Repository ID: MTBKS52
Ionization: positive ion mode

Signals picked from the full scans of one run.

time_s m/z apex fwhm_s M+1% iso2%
979 468.445 2.2e1 4 - -
979 170.094 1.7e1 4 - -
979 464.423 1.4e1 5 - -
980 665.676 3.8e1 5 - -
980 598.633 3.6e1 4 - -
980 612.637 3.6e1 2 - -
980 523.495 3.6e1 9 - -
980 115.088 2.0e1 8 - -
980 456.456 1.9e1 3 - -
980 147.935 1.6e1 5 - -
980 326.880 1.4e1 3 - -
980 661.641 4.4e1 7 - -
980 726.683 2.5e1 10 - -
980 486.506 2.0e1 8 - -
980 313.226 1.5e1 4 - -
981 678.680 6.9e1 6 - -
981 690.679 5.6e1 23 - -
981 631.583 5.1e1 4 - -
981 575.526 4.9e1 6 - -
981 572.524 4.5e1 4 - -
981 704.708 3.9e1 7 - -
981 357.268 1.7e1 7 - -
981 141.985 1.6e1 3 - -
981 476.411 1.4e1 3 - -
981 609.604 6.4e1 10 - -
981 567.563 6.2e1 8 - -
981 547.496 3.7e1 5 - -
981 639.668 3.6e1 6 - -
981 492.446 3.3e1 12 - -
981 754.717 1.3e1 5 - -
982 603.563 5.1e1 8 - -
982 637.636 4.9e1 4 - -
982 484.489 4.6e1 20 - -
982 584.600 4.5e1 7 - -
982 498.505 4.2e1 5 - -
982 521.489 3.4e1 8 - -
982 714.689 3.2e1 6 - -
982 369.298 2.0e1 5 - -
982 495.473 1.6e1 4 - -
982 518.465 3.5e1 29 - -
982 506.474 3.3e1 4 - -
982 103.955 2.9e1 16 - -
982 470.479 2.8e1 12 - -
982 393.295 1.9e1 3 - -
983 607.588 6.8e1 8 - -
983 611.626 3.7e1 4 - -
983 587.520 3.3e1 6 - -
983 701.668 2.4e1 5 - -
983 546.500 5.4e1 23 - -
983 553.553 5.0e1 2 - -
983 670.625 4.5e1 7 - -
983 532.492 4.3e1 3 - -
983 561.512 4.2e1 4 - -
983 698.662 3.0e1 4 - -
983 881.631 2.7e1 3 - -
983 703.680 2.7e1 6 - -
983 182.961 2.1e1 4 - -
983 458.464 1.4e1 6 - -
984 678.673 6.1e1 16 57 -
984 597.616 4.5e1 5 - -
984 716.711 3.7e1 8 - -
984 541.553 3.5e1 11 - -
984 504.454 3.2e1 12 - -
984 478.427 1.9e1 5 - -
984 667.589 1.9e1 3 - -
984 457.326 1.6e1 10 - -
985 623.628 4.9e1 4 - -
985 539.528 4.6e1 7 - -
985 601.542 4.1e1 6 - -
985 691.669 3.4e1 4 - -
985 115.087 2.7e1 3 - -
985 170.099 2.4e1 5 - -
985 569.579 4.9e1 10 - -
985 498.901 3.2e1 5 - -
985 675.656 3.1e1 5 - -
985 639.524 1.7e1 5 - -
986 526.533 5.8e1 4 - -
986 678.690 5.6e1 4 - -
986 623.620 5.1e1 15 - -
986 525.514 4.1e1 9 - -
986 362.929 3.9e1 7 - -
986 511.504 3.2e1 10 - -
986 399.309 2.9e1 4 - -
986 468.455 2.5e1 7 - -
986 667.701 2.2e1 5 - -
986 726.669 2.2e1 8 - -
986 456.458 1.5e1 3 - -
986 581.578 6.7e1 10 - -
986 626.553 3.1e1 5 - -
986 401.940 2.3e1 6 - -
986 517.442 1.7e1 5 - -
986 440.412 1.2e1 4 - -
987 537.514 5.1e1 14 - -
987 718.709 4.5e1 7 - -
987 680.699 4.4e1 4 - -
987 558.509 3.6e1 4 - -
987 535.489 3.4e1 6 - -
987 573.523 2.8e1 5 - -
987 149.933 1.7e1 6 - -
987 638.642 6.9e1 5 - -
987 591.563 5.6e1 7 - -
987 651.645 5.0e1 5 - -
987 670.634 3.7e1 5 - -
987 527.539 2.7e1 7 - -
987 712.673 2.7e1 7 - -
987 500.509 2.5e1 3 - -
987 427.314 2.3e1 3 - -
987 788.603 2.1e1 5 - -
987 436.373 1.0e1 4 - -
988 619.596 5.9e1 11 - -
988 692.694 5.4e1 10 - -
988 583.597 5.4e1 13 - -
988 565.545 5.3e1 5 - -
988 532.482 4.5e1 7 - -
988 716.694 3.4e1 5 - -
988 708.716 2.8e1 3 - -
988 469.922 2.8e1 6 - -
988 147.933 2.1e1 7 - -
988 673.880 1.9e1 4 - -
988 173.080 1.0e1 3 - -
988 567.562 6.9e1 17 - -
988 605.580 5.8e1 4 - -
988 690.693 5.7e1 4 - -
988 645.606 4.7e1 10 - -
988 688.668 4.4e1 4 - -
988 586.536 4.3e1 4 - -
988 492.454 3.0e1 3 - -
988 641.583 2.8e1 5 - -
988 480.455 2.7e1 7 - -
988 487.360 2.7e1 5 - -
988 145.954 1.7e1 5 - -
988 170.093 1.6e1 7 - -
989 588.549 6.5e1 4 - -
989 652.653 5.9e1 6 - -
989 749.538 5.8e1 4 - -
989 635.629 5.6e1 6 - -
989 563.529 5.3e1 21 - -
989 730.720 2.7e1 12 - -
989 149.927 1.9e1 5 - -
989 512.519 6.1e1 6 - -
989 184.985 2.8e1 5 - -
990 579.562 6.6e1 15 - -
990 551.531 6.5e1 4 - -
990 498.495 4.0e1 12 - -
990 521.484 3.7e1 5 - -
990 514.526 3.3e1 7 - -
990 509.485 2.8e1 8 - -
990 469.916 2.8e1 9 - -
990 571.498 2.3e1 4 - -
990 171.149 1.7e1 10 - -
990 182.185 1.2e1 6 - -
990 574.533 6.4e1 3 - -
990 642.602 5.5e1 6 - -
990 661.639 4.5e1 18 - -
990 549.516 4.5e1 9 - -
990 657.608 4.0e1 8 - -
990 527.524 3.3e1 9 - -
990 746.725 1.8e1 8 - -
990 557.467 1.7e1 5 - -
991 129.988 3.6e1 16 - -
991 770.861 2.0e1 6 - -
991 673.864 1.3e1 3 - -
991 105.955 1.2e1 10 - -
991 413.274 4.4e1 4 - -
991 587.523 3.5e1 13 - -
991 443.325 3.1e1 4 - -
991 731.720 2.7e1 5 - -
991 530.846 2.2e1 3 - -
991 685.432 1.8e1 5 - -
991 102.071 1.7e1 3 - -
992 556.566 4.4e1 4 - -
992 497.482 3.0e1 6 - -
992 495.453 2.0e1 4 - -
992 464.420 2.0e1 4 - -
992 685.629 1.9e1 4 - -
992 483.465 1.7e1 3 - -
992 658.622 6.4e1 14 - -
992 497.491 2.9e1 9 - -
992 543.459 2.8e1 5 - -
992 147.936 2.5e1 7 - -
992 197.978 1.7e1 5 - -
992 438.397 1.4e1 4 - -
993 534.496 7.0e1 8 - -
993 577.553 5.7e1 15 - -
993 631.594 4.6e1 6 - -
993 705.710 2.7e1 4 - -
993 490.443 2.1e1 4 - -
993 537.903 1.8e1 8 - -
993 105.950 1.3e1 6 - -
993 660.644 6.9e1 3 - -
993 680.693 4.2e1 3 - -
993 684.636 3.6e1 7 - -
993 613.183 2.8e1 8 - -
993 691.664 2.6e1 6 - -
993 304.979 1.5e1 4 - -
994 664.654 6.5e1 6 - -
994 496.482 5.3e1 28 - -
994 512.516 5.2e1 5 - -
994 143.957 1.8e1 3 - -
994 170.098 1.6e1 4 - -
994 623.629 4.7e1 8 - -
994 140.995 1.3e1 4 - -
995 605.583 6.5e1 8 - -
995 624.201 5.4e1 6 56 48
995 565.544 5.1e1 6 - -
995 601.547 3.6e1 10 - -
995 641.576 2.9e1 4 - -
995 702.857 2.8e1 4 - -
995 468.450 2.4e1 4 - -
995 371.291 1.7e1 5 - -
995 478.440 1.7e1 5 - -
995 501.391 1.4e1 3 - -
995 555.447 1.3e1 6 - -
995 553.549 5.8e1 18 - -
995 612.186 5.7e1 9 - -
995 575.525 4.6e1 15 - -
995 583.588 3.8e1 4 - -
995 627.566 3.4e1 7 - -
995 102.086 3.1e1 5 - -
995 487.365 2.8e1 4 - -
995 639.547 2.3e1 5 - -
995 575.391 1.9e1 4 - -
995 713.598 1.0e1 4 - -
996 637.646 4.5e1 10 - -
996 537.520 4.5e1 4 - -
996 675.649 4.2e1 8 - -
996 556.573 3.8e1 3 - -
996 679.687 3.2e1 8 - -
996 533.489 3.0e1 5 - -
996 643.606 3.0e1 4 - -
996 103.959 2.6e1 11 - -
996 638.656 6.8e1 11 - -
996 146.982 5.0e1 38 - -
996 651.653 4.4e1 8 - -
996 528.544 3.1e1 10 - -
996 710.666 3.1e1 6 - -
996 401.935 2.7e1 8 - -
996 143.964 1.7e1 6 - -
996 489.397 1.5e1 5 - -
996 768.709 1.3e1 6 - -
997 265.966 6.9e1 11 - -
997 362.928 5.3e1 8 - -
997 631.587 4.7e1 3 - -
997 619.588 4.6e1 4 - -
997 611.607 4.6e1 5 - -
997 670.622 4.1e1 6 - -
997 484.484 3.6e1 8 - -
997 599.529 3.5e1 4 - -
997 505.458 1.7e1 5 - -
998 574.534 6.9e1 4 - -
998 602.556 6.6e1 4 - -
998 589.548 4.8e1 9 - -
998 635.635 4.8e1 5 - -
998 649.641 4.6e1 10 - -
998 668.625 4.4e1 4 - -
998 570.594 3.9e1 10 - -
998 569.586 3.8e1 3 - -
998 728.706 2.9e1 7 - -
998 449.370 1.9e1 5 - -
998 717.715 1.5e1 5 - -
998 688.677 5.2e1 6 - -
998 672.646 4.9e1 5 - -
998 600.538 4.6e1 6 - -
998 492.454 2.2e1 4 - -
998 182.187 1.4e1 6 - -
999 664.661 7.0e1 12 - -
999 656.611 5.7e1 7 46 -
999 615.552 3.8e1 3 - -
999 443.338 3.6e1 10 - -
999 129.991 3.4e1 6 - -
999 441.352 3.2e1 4 - -
999 555.567 2.9e1 6 - -
999 147.931 1.6e1 6 - -
999 105.954 1.4e1 6 - -
999 592.825 1.3e1 4 - -
999 603.551 5.1e1 10 - -
999 583.597 4.2e1 5 - -
999 634.862 2.6e1 3 - -
1000 588.541 6.9e1 5 - -
1000 641.564 3.5e1 6 - -
1000 482.471 3.2e1 10 - -
1000 673.639 3.1e1 9 - -
1000 430.232 1.3e1 5 - -
1000 595.598 6.0e1 5 - -
1000 279.163 5.2e1 3 - -
1000 688.663 4.3e1 8 - -
1000 436.351 4.2e1 8 - -
1000 498.901 3.8e1 14 - -
1000 544.480 3.5e1 4 - -
1000 689.669 3.2e1 5 - -
1000 728.689 2.7e1 5 - -
1000 500.516 2.5e1 6 - -
1000 520.260 1.1e1 3 - -
1001 628.578 5.6e1 3 52 -
1001 149.929 2.0e1 5 - -
1001 197.975 1.4e1 4 - -
1001 536.520 7.0e1 5 - -
1001 581.574 6.7e1 3 - -
1001 362.925 6.5e1 10 - -
1001 512.519 4.9e1 7 - -
1001 313.231 2.3e1 7 - -
1001 605.904 2.2e1 9 - -
1002 534.496 5.4e1 7 - -
1002 586.540 4.8e1 5 - -
1002 537.524 4.4e1 3 - -
1002 716.701 3.5e1 7 - -
1002 498.492 3.5e1 4 - -
1002 399.312 3.3e1 4 - -
1002 511.491 2.8e1 5 - -
1002 696.638 2.6e1 8 - -
1002 600.548 5.7e1 9 - -
1002 783.573 4.9e1 4 - -
1002 535.510 3.7e1 5 - -
1002 514.533 2.9e1 21 - -
1002 784.566 2.8e1 4 - -
1002 559.503 2.6e1 12 - -
1002 478.442 1.7e1 4 - -
1002 186.145 1.7e1 4 - -
1003 547.495 4.1e1 6 - -
1003 498.506 3.5e1 5 51 -
1003 341.272 2.4e1 6 - -
1003 724.682 2.0e1 5 - -
1003 170.095 1.6e1 5 - -
1003 605.585 6.5e1 9 - -
1003 569.576 4.4e1 5 - -
1003 498.896 3.9e1 4 - -
1003 102.088 3.0e1 13 - -
1003 712.675 2.4e1 5 - -
1003 504.459 2.2e1 5 - -
1003 505.441 1.7e1 3 - -
1003 598.794 1.3e1 2 - -
1003 105.957 1.2e1 5 - -
1003 440.428 1.1e1 4 - -
1004 676.659 5.6e1 3 - -
1004 615.555 4.3e1 5 - -
1004 714.692 3.4e1 11 - -
1004 513.524 2.6e1 3 - -
1004 577.545 5.6e1 9 - -
1004 559.495 4.3e1 6 - -
1004 665.676 3.9e1 6 - -
1004 653.675 3.7e1 3 - -
1004 555.552 3.4e1 5 - -
1004 521.478 2.9e1 4 - -
1004 492.450 2.7e1 3 - -
1004 487.357 2.6e1 3 - -
1004 530.835 2.6e1 8 - -
1004 507.468 2.3e1 6 - -
1004 673.882 2.0e1 10 - -
1005 613.547 5.1e1 4 - -
1005 551.532 4.7e1 13 - -
1005 700.679 4.5e1 7 - -
1005 570.581 4.4e1 10 - -
1005 443.332 3.8e1 10 - -
1005 399.304 3.8e1 3 - -
1005 689.680 2.9e1 4 - -
1005 760.746 2.4e1 3 - -
1005 407.328 2.0e1 5 - -
1005 565.549 6.9e1 12 - -
1005 690.684 5.6e1 5 - -
1005 732.738 3.1e1 8 - -
1005 102.082 2.2e1 5 - -
1005 666.831 1.6e1 6 - -
1006 532.484 5.0e1 13 - -
1006 586.531 4.9e1 12 - -
1006 589.542 4.9e1 4 - -
1006 512.510 4.5e1 9 - -
1006 535.495 4.4e1 13 - -
1006 684.634 4.2e1 6 - -
1006 598.629 3.8e1 4 - -
1006 509.488 3.0e1 12 - -
1006 136.021 2.1e1 18 - -
1006 709.728 1.9e1 5 - -
1006 642.595 5.9e1 8 - -
1006 673.623 3.7e1 8 - -
1006 326.874 3.5e1 18 - -
1006 542.569 3.3e1 7 - -
1006 482.463 3.0e1 6 - -
1006 802.796 2.1e1 4 - -
1006 401.287 1.7e1 8 - -
1007 688.678 5.8e1 4 - -
1007 656.613 5.4e1 12 - -
1007 546.489 5.2e1 6 - -
1007 487.365 4.1e1 4 - -
1007 506.473 3.9e1 7 - -
1007 572.509 3.7e1 7 - -
1007 714.676 3.2e1 6 - -
1007 541.550 2.8e1 6 - -
1007 591.556 6.9e1 4 - -
1007 567.561 6.8e1 7 - -
1007 635.625 5.6e1 21 - -
1007 566.883 3.9e1 7 - -
1007 469.923 3.6e1 18 - -
1007 730.720 2.8e1 6 - -
1008 591.567 6.2e1 6 - -
1008 508.485 4.9e1 5 - -
1008 549.512 4.8e1 8 - -
1008 728.688 3.1e1 5 - -
1008 518.471 2.9e1 6 - -
1008 476.417 1.1e1 5 - -
1008 607.596 6.9e1 13 - -
